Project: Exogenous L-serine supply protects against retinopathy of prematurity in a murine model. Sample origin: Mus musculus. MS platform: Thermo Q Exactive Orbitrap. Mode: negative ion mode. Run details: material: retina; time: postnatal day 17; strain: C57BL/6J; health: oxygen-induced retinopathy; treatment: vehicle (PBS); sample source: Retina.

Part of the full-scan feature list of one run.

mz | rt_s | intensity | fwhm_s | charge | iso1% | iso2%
196.9012 | 1152 | 3.5e4 | 66 | - | - | -
172.9151 | 1152 | 2.5e4 | 7 | - | - | -
114.9328 | 1154 | 7.3e4 | 69 | 1 | 5 | -
118.9255 | 1154 | 3.9e4 | 69 | - | - | -
273.8820 | 1154 | 2.9e4 | 70 | - | - | -
192.9099 | 1155 | 7.5e4 | 67 | - | - | -
273.8898 | 1155 | 2.9e4 | 101 | - | - | -
235.9522 | 1155 | 2.0e4 | 167 | - | - | -
90.0085 | 1157 | 2.3e4 | 6 | - | - | -
99.9244 | 1159 | 6.0e4 | 56 | - | - | -
196.9085 | 1159 | 2.1e4 | 80 | - | - | -
176.8937 | 1159 | 1.7e4 | 74 | - | - | -
116.9039 | 1161 | 1.7e4 | 40 | - | - | -
194.8547 | 1165 | 1.2e4 | 39 | - | - | -
274.8792 | 1168 | 1.3e4 | 78 | - | - | -
177.9016 | 1169 | 1.6e4 | 84 | - | - | -
109.0393 | 1170 | 6.1e4 | 80 | - | - | -
122.0345 | 1170 | 3.0e4 | 15 | - | - | -
136.0502 | 1170 | 2.4e4 | 75 | - | - | -
124.0501 | 1170 | 1.2e4 | 52 | - | - | -
94.9629 | 1172 | 2.0e4 | 14 | - | - | -
116.9496 | 1172 | 1.6e4 | 34 | - | - | -
238.8904 | 1173 | 8.9e4 | 90 | - | - | -
236.9514 | 1175 | 3.5e4 | 76 | - | - | -
350.8592 | 1175 | 2.0e4 | 66 | - | - | -
201.1341 | 1175 | 1.4e4 | 26 | - | - | -
216.9204 | 1175 | 1.2e4 | 87 | - | - | -
131.0348 | 1176 | 4.5e4 | 32 | - | - | -
91.0289 | 1176 | 3.3e4 | 170 | - | - | -
121.0505 | 1176 | 3.0e4 | 167 | - | - | -
90.0085 | 1176 | 2.3e4 | 10 | - | - | -
147.0661 | 1176 | 1.6e4 | 38 | - | - | -
172.0613 | 1176 | 1.3e4 | 15 | - | - | -
162.0658 | 1176 | 1.3e4 | 15 | - | - | -
202.0720 | 1176 | 1.2e4 | 63 | - | - | -
156.9425 | 1177 | 5.0e4 | 15 | - | - | -
147.0282 | 1179 | 1.5e4 | 34 | - | - | -
268.9067 | 1180 | 1.4e4 | 123 | - | - | -
176.9277 | 1184 | 1.6e4 | 41 | - | - | -
132.0552 | 1186 | 4.4e4 | 210 | - | - | -
130.0396 | 1186 | 2.4e4 | 33 | - | - | -
133.0505 | 1186 | 2.1e4 | 122 | - | - | -
126.9035 | 1187 | 8.9e4 | 369 | - | - | -
196.9032 | 1187 | 2.2e4 | 76 | - | - | -
120.0552 | 1190 | 2.3e4 | 110 | - | - | -
81.0445 | 1190 | 1.7e4 | 22 | - | - | -
95.0237 | 1190 | 1.5e4 | 19 | - | - | -
156.9425 | 1191 | 5.4e4 | 8 | - | - | -
94.9957 | 1191 | 3.5e4 | 33 | - | - | -
172.9971 | 1191 | 1.9e4 | 26 | - | - | -
136.9350 | 1195 | 1.5e4 | 29 | - | - | -
147.0283 | 1196 | 1.7e4 | 15 | - | - | -
105.0444 | 1199 | 1.6e4 | 128 | - | - | -
94.9627 | 1201 | 3.5e4 | 14 | - | - | -
150.9366 | 1201 | 2.0e4 | 186 | - | - | -
157.0504 | 1201 | 1.8e4 | 38 | - | - | -
171.0662 | 1201 | 1.5e4 | 37 | - | - | -
156.9426 | 1202 | 5.8e4 | 15 | - | - | -
168.9472 | 1202 | 2.1e4 | 238 | - | - | -
208.9332 | 1202 | 1.4e4 | 141 | - | - | -
134.9716 | 1203 | 3.8e4 | 198 | - | - | -
311.9003 | 1203 | 1.5e4 | 133 | - | - | -
172.9156 | 1206 | 2.8e4 | 17 | - | - | -
310.9007 | 1207 | 7.3e4 | 145 | - | - | -
118.9255 | 1207 | 2.2e4 | 39 | - | - | -
293.8898 | 1207 | 2.1e4 | 138 | - | - | -
94.9623 | 1210 | 3.6e4 | 16 | - | - | -
163.0610 | 1210 | 2.9e4 | 22 | - | - | -
107.0430 | 1210 | 1.8e4 | 69 | - | - | -
186.0770 | 1210 | 1.4e4 | 155 | - | - | -
159.0661 | 1210 | 1.4e4 | 45 | - | - | -
370.8674 | 1212 | 1.7e4 | 88 | 1 | 33 | -
226.9491 | 1212 | 1.2e4 | 230 | - | - | -
156.9425 | 1213 | 6.2e4 | 39 | - | - | -
133.0128 | 1213 | 5.8e4 | 86 | - | - | -
147.0283 | 1213 | 1.5e4 | 25 | - | - | -
228.9140 | 1216 | 2.1e4 | 145 | - | - | -
176.9277 | 1216 | 1.9e4 | 62 | - | - | -
194.9383 | 1217 | 1.0e5 | 276 | - | - | -
136.9350 | 1219 | 1.7e4 | 93 | - | - | -
94.9962 | 1220 | 3.7e4 | 14 | - | - | -
172.9982 | 1220 | 2.0e4 | 33 | - | - | -
174.9454 | 1221 | 2.8e4 | 31 | - | - | -
210.9124 | 1221 | 2.5e4 | 205 | - | - | -
305.0465 | 1223 | 1.6e4 | 17 | - | - | -
233.9229 | 1225 | 5.7e4 | 270 | - | - | -
94.9957 | 1225 | 3.4e4 | 8 | - | - | -
108.0189 | 1225 | 1.3e4 | 8 | - | - | -
250.9050 | 1225 | 1.3e4 | 153 | - | - | -
94.9622 | 1227 | 3.6e4 | 10 | - | - | -
145.0505 | 1227 | 3.5e4 | 104 | - | - | -
172.9150 | 1233 | 2.6e4 | 10 | - | - | -
398.8232 | 1237 | 1.2e4 | 11 | - | - | -
188.9642 | 1241 | 1.9e4 | 206 | - | - | -
166.0528 | 1242 | 1.7e4 | 103 | - | - | -
94.9626 | 1244 | 3.6e4 | 32 | - | - | -
131.0348 | 1246 | 3.1e4 | 64 | - | - | -
134.0345 | 1246 | 2.0e4 | 72 | - | - | -
118.0396 | 1246 | 1.7e4 | 127 | - | - | -
94.9959 | 1248 | 3.4e4 | 5 | - | - | -
234.9310 | 1255 | 2.7e4 | 163 | - | - | -
156.9424 | 1256 | 4.4e4 | 26 | - | - | -
156.9535 | 1257 | 2.4e4 | 185 | - | - | -
216.9204 | 1257 | 1.2e4 | 32 | - | - | -
172.9159 | 1259 | 1.8e4 | 25 | - | - | -
214.8315 | 1267 | 1.2e4 | 110 | - | - | -
156.9422 | 1268 | 4.4e4 | 28 | - | - | -
262.9061 | 1271 | 3.1e4 | 54 | - | - | -
323.1445 | 1271 | 1.3e4 | 18 | - | - | -
268.9231 | 1273 | 2.3e4 | 41 | - | - | -
196.9342 | 1273 | 1.4e4 | 72 | - | - | -
83.0238 | 1274 | 6.1e4 | 206 | - | - | -
150.0658 | 1274 | 1.4e4 | 73 | - | - | -
122.9661 | 1275 | 4.1e4 | 54 | - | - | -
222.9135 | 1275 | 3.7e4 | 75 | - | - | -
159.0079 | 1278 | 1.4e4 | 156 | - | - | -
156.9426 | 1279 | 3.8e4 | 22 | - | - | -
322.8848 | 1279 | 1.3e4 | 51 | - | - | -
108.0190 | 1282 | 1.3e4 | 8 | - | - | -
188.9378 | 1284 | 7.5e4 | 51 | - | - | -
172.9984 | 1284 | 1.3e4 | 14 | - | - | -
228.9305 | 1288 | 1.0e5 | 46 | - | - | -
294.9022 | 1288 | 2.9e4 | 41 | - | - | -
300.9028 | 1288 | 1.3e4 | 55 | - | - | -
334.8949 | 1289 | 2.5e4 | 40 | - | - | -
328.8780 | 1289 | 1.6e4 | 50 | - | - | -
166.9559 | 1291 | 1.9e4 | 54 | - | - | -
94.9622 | 1292 | 3.3e4 | 18 | - | - | -
310.8763 | 1293 | 3.3e4 | 40 | - | - | -
350.8688 | 1293 | 2.3e4 | 32 | - | - | -
278.8800 | 1293 | 1.2e4 | 30 | - | - | -
244.9044 | 1295 | 6.3e4 | 41 | - | - | -
94.9957 | 1295 | 3.3e4 | 18 | - | - | -
204.9118 | 1296 | 9.2e4 | 12 | - | - | -
178.9325 | 1296 | 3.7e4 | 14 | - | - | -
326.8502 | 1296 | 3.1e4 | 8 | - | - | -
366.8425 | 1296 | 2.1e4 | 7 | - | - | -
238.8873 | 1296 | 1.7e4 | 10 | - | - | -
210.9123 | 1296 | 1.6e4 | 14 | - | - | -
382.8168 | 1297 | 1.6e4 | 8 | - | - | -
254.8733 | 1297 | 1.3e4 | 10 | - | - | -
94.9628 | 1299 | 2.3e4 | 11 | - | - | -
270.8474 | 1302 | 1.8e4 | 16 | - | - | -
374.7720 | 1306 | 4.2e4 | 14 | - | - | -
430.7381 | 1306 | 1.3e4 | 13 | - | - | -
496.7103 | 1307 | 2.2e4 | 13 | - | - | -
254.8615 | 1307 | 1.6e4 | 18 | - | - | -
376.7699 | 1309 | 1.5e4 | 14 | - | - | -
338.8141 | 1309 | 1.4e4 | 18 | - | - | -
336.8160 | 1310 | 5.1e4 | 15 | - | - | -
172.9155 | 1310 | 4.0e4 | 17 | - | - | -
130.9737 | 1310 | 3.0e4 | 16 | - | - | -
294.8243 | 1310 | 2.9e4 | 15 | - | - | -
260.9043 | 1310 | 1.9e4 | 16 | - | - | -
125.8975 | 1310 | 1.9e4 | 114 | - | - | -
183.9639 | 1310 | 1.6e4 | 15 | - | - | -
210.8804 | 1310 | 1.5e4 | 15 | - | - | -
240.8560 | 1310 | 1.5e4 | 13 | - | - | -
416.7623 | 1310 | 1.2e4 | 19 | - | - | -
175.0610 | 1310 | 1.2e4 | 29 | - | - | -
204.9380 | 1310 | 1.2e4 | 20 | - | - | -
162.9461 | 1311 | 5.1e4 | 51 | - | - | -
414.7642 | 1311 | 3.5e4 | 19 | - | - | -
156.9120 | 1311 | 3.5e4 | 15 | - | - | -
148.0501 | 1311 | 2.6e4 | 156 | - | - | -
94.9627 | 1311 | 2.4e4 | 7 | - | - | -
92.0241 | 1311 | 2.3e4 | 51 | - | - | -
134.9710 | 1311 | 1.6e4 | 9 | - | - | -
150.9455 | 1311 | 1.4e4 | 51 | - | - | -
123.0548 | 1311 | 1.4e4 | 33 | - | - | -
174.9819 | 1313 | 1.5e4 | 24 | - | - | -
149.9930 | 1315 | 5.9e4 | 290 | - | - | -
480.7362 | 1315 | 4.3e4 | 12 | - | - | -
116.9806 | 1315 | 2.6e4 | 16 | - | - | -
74.9665 | 1315 | 2.5e4 | 18 | - | - | -
298.8602 | 1315 | 1.7e4 | 10 | - | - | -
224.8821 | 1315 | 1.7e4 | 33 | - | - | -
127.8958 | 1315 | 1.4e4 | 20 | - | - | -
420.7982 | 1315 | 1.2e4 | 12 | - | - | -
320.8420 | 1316 | 9.8e4 | 13 | - | - | -
360.7961 | 1316 | 4.6e4 | 13 | - | - | -
400.7884 | 1316 | 3.6e4 | 13 | - | - | -
118.9623 | 1316 | 2.2e4 | 19 | - | - | -
196.9639 | 1316 | 2.1e4 | 36 | - | - | -
322.8403 | 1316 | 2.0e4 | 11 | - | - | -
520.7285 | 1316 | 1.9e4 | 32 | - | - | -
161.9511 | 1316 | 1.7e4 | 46 | - | - | -
564.7188 | 1316 | 1.3e4 | 11 | - | - | -
814.6031 | 1316 | 1.2e4 | 9 | - | - | -
123.9006 | 1318 | 7.9e4 | 323 | - | - | -
184.9280 | 1318 | 6.3e4 | 37 | - | - | -
116.9349 | 1318 | 2.5e4 | 20 | - | - | -
183.9332 | 1318 | 2.3e4 | 36 | - | - | -
220.8262 | 1318 | 2.2e4 | 29 | - | - | -
488.8067 | 1318 | 1.2e4 | 19 | - | - | -
204.8580 | 1319 | 4.0e4 | 19 | - | - | -
178.8887 | 1319 | 2.3e4 | 19 | - | - | -
78.3609 | 1319 | 1.2e4 | 19 | - | - | -
532.7706 | 1321 | 5.9e4 | 19 | - | - | -
388.8504 | 1321 | 3.6e4 | 21 | - | - | -
